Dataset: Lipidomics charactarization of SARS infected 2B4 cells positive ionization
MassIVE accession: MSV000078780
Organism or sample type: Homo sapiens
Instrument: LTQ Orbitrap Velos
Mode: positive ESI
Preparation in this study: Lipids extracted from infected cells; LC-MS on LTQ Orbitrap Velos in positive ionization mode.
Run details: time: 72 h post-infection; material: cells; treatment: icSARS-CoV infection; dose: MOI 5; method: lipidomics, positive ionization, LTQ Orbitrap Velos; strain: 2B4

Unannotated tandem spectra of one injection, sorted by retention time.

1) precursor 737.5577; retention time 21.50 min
177.0578 9
184.2106 10
185.0339 8
263.2574 13
345.2843 9
397.2407 21
418.3033 8
453.1870 9
455.3818 8
468.3221 14
477.2411 10
495.4696 13
525.2598 9
552.4977 15
595.4160 8
596.8853 13
639.5475 37
652.6746 15
662.8074 14
677.4766 15
678.3665 9
681.4290 23
691.3516 8
701.4600 11
702.5108 13
719.4386 100
720.5408 45
728.8061 15

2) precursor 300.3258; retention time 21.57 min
164.1267 4
177.1080 6
192.1045 3
244.1518 67
254.2307 4
272.2913 15
282.2669 100

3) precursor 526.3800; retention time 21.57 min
104.1070 48
105.1102 15
184.0732 100
185.0769 33
186.0776 19
211.0958 7
270.2790 10
271.2823 15
289.2943 3
508.3648 7

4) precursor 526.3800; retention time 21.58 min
184.0296 23
185.0323 7
270.2582 5
271.2498 6
507.4095 100
508.3808 50
509.3433 3

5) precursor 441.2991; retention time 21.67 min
95.0855 4
109.1011 11
111.0440 3
111.0804 3
123.1168 2
125.0959 3
139.0752 5
149.1325 7
151.1480 5
167.1427 7
181.1218 2
195.1376 9
231.1376 5
270.2788 3
273.1118 2
288.2896 7
289.2930 2
301.1786 2
329.1733 5
339.2315 2
357.2414 5
367.2261 6
368.2339 17
384.2531 2
385.2357 10
413.3044 6
423.2933 2
441.2949 100

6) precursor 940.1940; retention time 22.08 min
339.9841 10
566.1540 100
584.1426 16
923.0643 11

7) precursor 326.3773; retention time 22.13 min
135.1045 5
144.0947 5
183.0875 12
212.0176 4
220.1915 3
227.1218 5
239.0817 5
250.9671 20
252.2942 4
255.1751 4
256.2917 6
257.1643 4
267.3027 5
268.2445 9
269.1543 6
270.2241 30
271.2179 10
280.2319 6
281.1454 8
282.3060 11
284.2155 9
285.2050 5
290.2760 12
294.3411 8
298.3549 40
308.2483 100
309.2592 46
311.2294 6

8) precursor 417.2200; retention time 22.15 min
119.0571 5
120.0394 3
121.0757 3
129.0623 25
296.2102 5
297.1240 8
305.1926 3
311.1251 9
323.1295 3
347.1108 7
361.1797 100
375.1914 6
389.2478 85
399.2580 27
408.4677 11

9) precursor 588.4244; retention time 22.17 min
130.1018 8
304.8654 8
315.2513 13
328.4001 6
343.2556 8
390.2726 7
392.3214 9
403.3138 20
425.3439 53
441.3706 23
447.3941 14
450.8629 8
455.3468 7
459.2906 90
473.3561 9
475.4552 7
490.4203 6
515.3884 10
517.3373 8
532.3073 17
542.6473 9
545.3802 9
553.3293 65
560.4180 8
570.4244 74
571.3731 100
579.2980 12
580.1401 15

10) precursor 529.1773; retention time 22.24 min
155.0981 6
329.2120 3
340.0050 8
387.3170 6
388.3175 3
455.3573 12
473.3052 52
510.4515 9
512.0186 100

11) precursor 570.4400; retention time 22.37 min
184.0447 7
195.0698 5
270.2578 35
281.1686 6
282.2381 10
283.1967 17
288.2401 8
304.2774 45
311.1790 100
316.3006 8
330.3178 11
332.3422 5
358.3081 7
359.2307 19
360.2628 77
361.2940 38
370.2733 5
372.3348 7
388.2242 65
444.3643 7
514.3557 11
522.5134 9
526.4836 22
534.4612 5
535.2487 6
552.4523 94
553.4225 54
561.7840 9

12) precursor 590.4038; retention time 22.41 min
133.0185 3
177.0618 85
447.2769 6
449.3806 6
555.3270 5
572.4843 12
573.4174 100

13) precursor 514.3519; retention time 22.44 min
270.2472 17
271.2255 3
288.3441 4
385.0880 7
441.2516 100
443.3535 4
495.5259 3
496.5882 11
497.3318 53
505.2833 6
506.1001 3

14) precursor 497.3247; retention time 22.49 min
184.0902 6
214.1743 4
288.3056 4
310.2702 9
311.1600 5
342.2753 10
367.2281 12
381.2314 6
385.1789 4
395.2699 5
441.2466 100
442.2193 9
451.2900 11
453.3859 4
459.3578 4
461.2462 8
478.5662 11
479.3401 100
480.3665 18
497.3313 16

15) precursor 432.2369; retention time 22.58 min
171.0999 74
172.0942 55
173.1010 7
273.2297 7
288.2159 27
312.3778 6
315.2175 14
316.2334 8
317.2748 9
320.9183 13
322.9839 5
329.2297 15
330.3388 7
344.0986 4
349.3336 6
358.2073 10
361.2704 16
362.3384 4
375.2411 11
376.2742 23
385.3025 13
386.3214 10
397.3227 5
413.4333 18
414.2890 45
415.2339 100
423.0477 4
423.8923 4

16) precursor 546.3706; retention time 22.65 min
177.0626 10
249.0831 7
278.0344 3
313.2661 4
487.3515 5
528.5070 21
529.4127 100

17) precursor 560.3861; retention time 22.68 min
235.1522 5
243.0857 10
306.3383 4
315.2324 4
316.3362 4
343.2690 24
364.4422 4
397.3266 6
403.3373 4
417.3382 20
419.4611 15
425.2392 4
445.3628 6
446.4901 4
487.3721 4
490.4265 10
497.2382 4
500.5015 4
501.3581 8
504.4311 14
514.6173 6
517.3246 4
524.3583 6
525.4199 13
542.3743 53
543.3918 100
551.2545 7
552.1254 5

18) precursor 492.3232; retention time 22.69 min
401.2518 3
419.2878 4
435.2587 6
436.2652 36
454.2993 26
456.3846 4
474.4647 25
475.3147 100
483.5159 13

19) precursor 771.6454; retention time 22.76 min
184.0172 10
365.3958 4
408.3240 5
459.4119 4
586.5656 12
630.5593 10
673.6536 11
674.6176 3
711.6591 5
715.3418 4
735.6404 5
736.4584 4
753.5446 33
754.6035 100

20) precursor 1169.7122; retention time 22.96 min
264.2804 4
302.2996 4
518.5831 5
536.5882 28
554.6187 9
698.6077 42
716.6303 11
860.6545 23
1134.7935 5
1151.7552 100
1153.0396 6

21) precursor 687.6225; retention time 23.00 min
184.0838 31
272.3192 11
273.2874 16
302.3065 22
309.2691 6
430.1983 5
431.1694 7
432.0323 9
445.4409 9
459.3479 5
556.5182 8
589.6255 15
594.4055 9
613.4470 6
627.5047 8
628.6176 10
631.3262 32
632.3585 6
644.4872 5
651.0966 8
652.3559 14
657.3212 12
659.6264 8
669.4770 100
670.3928 64
672.0000 9
676.7355 5
678.7947 11

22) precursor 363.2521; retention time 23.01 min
149.0230 5
251.0466 100
307.1089 78
363.2467 6

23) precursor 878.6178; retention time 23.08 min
282.9881 6
536.5123 26
554.5935 5
597.5115 4
619.5074 31
860.6592 100
861.6422 7

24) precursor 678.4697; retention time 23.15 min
183.9987 100
618.4689 4
660.6290 7
661.4698 35

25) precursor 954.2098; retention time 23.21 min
339.9755 8
580.1740 100
580.7752 4
598.1801 15
937.1840 10

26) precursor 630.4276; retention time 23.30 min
155.0206 6
172.0807 32
341.3517 5
342.2778 4
347.1984 11
403.2219 52
459.3467 100
557.3277 6
574.3445 10
612.5111 4
613.4516 40

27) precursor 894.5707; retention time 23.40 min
543.3116 5
597.2338 9
599.4662 3
635.2828 4
653.2761 52
691.3688 15
709.3331 100
747.4578 26
765.3709 74
803.5094 8
821.3713 7
859.6509 7

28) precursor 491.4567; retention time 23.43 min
210.1609 100
227.1444 35
435.2430 14
473.3778 6
474.4411 58

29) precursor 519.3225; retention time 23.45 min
264.2692 4
291.1142 6
347.1775 22
351.1350 12
385.2282 4
389.1890 4
407.1982 100
441.2907 4
463.2607 42
519.3229 4

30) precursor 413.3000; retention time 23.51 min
167.1429 49
245.1534 29
271.1693 6
273.1848 4
283.1692 6
301.1797 36
329.2473 3
339.2315 4
357.2420 100
413.2978 28

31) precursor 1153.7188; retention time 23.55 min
319.1370 5
502.5038 7
520.5826 21
538.6157 8
553.5764 4
569.1932 5
587.1656 4
655.5076 4
668.5163 4
682.6459 16
699.6405 5
700.6756 8
807.3127 5
844.7511 32
845.6528 6
846.6431 15
858.5986 4
862.7535 22
870.0779 4
888.3793 10
968.9562 4
1063.9482 5
1083.5747 6
1094.9341 6
1108.7671 6
1109.9725 5
1135.7490 100
1136.8566 5

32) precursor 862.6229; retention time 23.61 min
90.9998 5
123.1201 6
158.9147 6
184.0733 100
195.9695 6
202.9982 7
264.2680 55
265.2723 29
266.2709 8
323.1702 7
348.7793 6
363.3638 6
363.8828 7
437.9423 6
682.5049 7
768.3203 8

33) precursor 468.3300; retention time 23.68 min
294.3152 56
295.3187 34
296.3219 100
312.3258 16
313.3294 11
314.3323 38
394.2982 12
450.3247 15
468.3367 10

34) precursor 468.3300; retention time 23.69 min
312.3321 8
313.3201 11
314.3317 18
425.2997 3
448.3591 5
449.3678 25
450.3463 100
451.4127 3

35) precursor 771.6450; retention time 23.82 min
184.0813 20
185.0861 5
244.1053 9
312.1588 7
313.2953 15
361.3256 13
365.1508 5
386.2255 6
407.3374 14
408.2922 15
431.3395 20
432.2253 44
433.2821 28
437.0378 5
459.3348 38
460.3259 48
461.2425 36
599.5273 11
630.6640 23
637.4880 15
673.6207 9
697.5479 6
710.5560 6
715.6082 9
735.5646 17
743.0578 7
753.4994 100
754.6132 54

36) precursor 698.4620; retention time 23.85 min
184.1846 4
284.3208 6
311.3206 8
506.6683 6
518.5248 73
520.6257 9
536.5005 34
551.5261 3
557.5413 3
564.4743 5
569.3001 12
600.5344 9
607.4890 13
625.3838 100
638.7050 4
663.4130 14
668.5037 6
680.5655 38
681.4730 76

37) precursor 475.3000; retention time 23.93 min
251.0468 6
307.1091 42
320.3304 8
321.3335 4
362.1589 11
363.1710 100
415.3147 5
418.2212 10
419.2307 79
475.2969 12

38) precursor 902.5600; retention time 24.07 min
183.9718 6
436.5344 3
536.3370 3
585.3901 7
586.4781 4
603.6377 6
623.6230 5
627.6441 3
633.7935 4
634.5227 3
642.6019 27
645.3025 4
662.4800 3
685.6400 6
717.5708 4
719.5460 3
761.7266 3
831.0598 4
843.6653 6
846.5412 9
850.0589 4
856.7047 5
858.7144 9
866.4655 19
867.4064 7
884.6582 100
885.6660 42

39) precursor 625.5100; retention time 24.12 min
141.0222 8
143.0622 6
145.0499 6
157.0453 7
159.1071 6
169.0752 7
171.0887 7
183.0948 6
185.0926 7
197.1035 6
199.1341 6
201.1167 6
213.1223 6
237.1113 6
239.2007 9
240.1843 8
281.1427 30
282.1412 7
313.2682 40
314.2774 47
315.2737 13
337.2090 100
338.2087 28
339.2742 17
341.2906 11
367.2539 8
368.2719 13
607.4711 6

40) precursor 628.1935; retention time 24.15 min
203.1499 4
223.0444 4
269.2897 5
339.2963 4
341.3028 100
342.2962 23
355.0723 5
371.0955 14
445.0954 5
593.2767 4
610.4890 7
611.4481 5

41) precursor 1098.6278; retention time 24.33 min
289.1073 14
493.2388 4
549.3180 31
573.3709 8
741.3453 4
777.5135 7
793.4690 7
833.4776 100
857.4633 37
909.4523 7
965.4761 4
983.5812 11
1081.6797 4

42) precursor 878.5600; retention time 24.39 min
184.0285 11
287.0657 8
510.4803 15
577.4692 7
578.6073 5
594.4155 9
599.6514 10
605.6941 7
618.5782 9
619.4400 4
623.5327 4
637.4810 5
640.5115 9
693.5631 14
712.5693 7
731.5179 6
737.6259 5
749.3229 17
804.6648 5
818.7168 5
822.5271 6
834.6956 9
842.6200 16
843.6514 11
859.8115 7
860.6401 100
861.6326 25
863.0319 6

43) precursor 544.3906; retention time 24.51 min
183.9961 26
257.2293 4
270.2796 10
271.2002 5
283.2594 7
285.2671 6
288.2688 7
299.2268 4
316.3075 8
332.4080 8
355.3600 11
383.2092 15
401.2584 8
446.3123 8
457.3308 14
470.3424 5
484.4684 4
485.4233 11
487.3197 15
488.3214 54
497.3679 11
498.4658 10
508.3618 12
509.3792 30
525.4528 24
526.4277 100
527.4304 39
535.6077 11

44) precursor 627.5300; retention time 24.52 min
203.1140 5
204.1103 3
269.1895 7
270.1877 7
313.2368 4
314.2363 3
339.2838 75
340.2638 100
341.2575 44
370.2402 3

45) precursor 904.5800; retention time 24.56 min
221.0808 6
286.9478 41
288.0074 17
341.3868 9
385.4328 8
494.4391 6
599.6171 13
607.6064 7
620.5540 13
625.5520 8
635.4875 14
640.6526 8
648.5797 5
666.6033 8
669.3698 7
686.5500 6
720.5848 6
752.4390 5
774.0004 8
829.4827 8
838.5262 7
844.8467 7
868.5515 8
869.7025 8
886.5869 87
887.6872 100
888.5205 7
895.6955 8

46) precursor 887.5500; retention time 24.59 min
369.2700 3
625.5539 17
626.5756 27
627.5732 100
869.6837 15

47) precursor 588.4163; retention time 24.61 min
132.0955 100
313.2129 4
315.2675 3
319.3593 3
425.3614 17
439.3919 3
441.3708 6
447.4395 3
475.3163 4
476.3447 7
518.3908 3
532.3268 27
550.1269 4
552.7545 8
553.5395 15
570.4149 34
571.4021 58

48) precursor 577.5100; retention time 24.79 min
123.0669 14
135.0954 19
137.1348 15
149.0819 16
177.0766 13
219.1684 13
237.1737 34
238.1777 21
239.1818 60
240.1808 27
247.1960 25
263.1869 27
264.1986 44
265.2009 100
266.2129 25
267.2259 15
314.2197 14
319.2426 30
320.2509 44
321.2445 46
340.2817 13
341.2727 34
419.2693 15
502.4588 13
503.4849 42
521.4160 32
559.4273 59
560.4957 17

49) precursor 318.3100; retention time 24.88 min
75.0468 23
93.0578 87
94.0496 19
107.0652 5
119.0354 7
155.1829 4
177.0779 4
199.1904 4
221.1810 12
243.2183 5
262.1375 3
265.2400 3
282.2913 4
283.3303 3
300.2396 100
301.1931 6

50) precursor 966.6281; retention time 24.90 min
259.1013 26
545.4244 4
583.3996 3
637.5309 10
639.5287 40
691.4160 6
707.4523 4
745.5261 8
747.4095 15
763.4214 7
781.6345 4
785.4838 41
801.5366 9
803.3943 32
819.5750 15
837.4987 8
841.5693 100
858.7811 3
859.6631 25
875.6128 13
897.6464 79
903.6028 18
915.8447 11
922.7053 5
931.0016 9
931.7236 56
948.6460 13
949.6534 11

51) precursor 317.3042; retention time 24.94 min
75.0461 26
85.1175 5
93.0341 100
225.2395 4
240.1826 6
299.3307 70
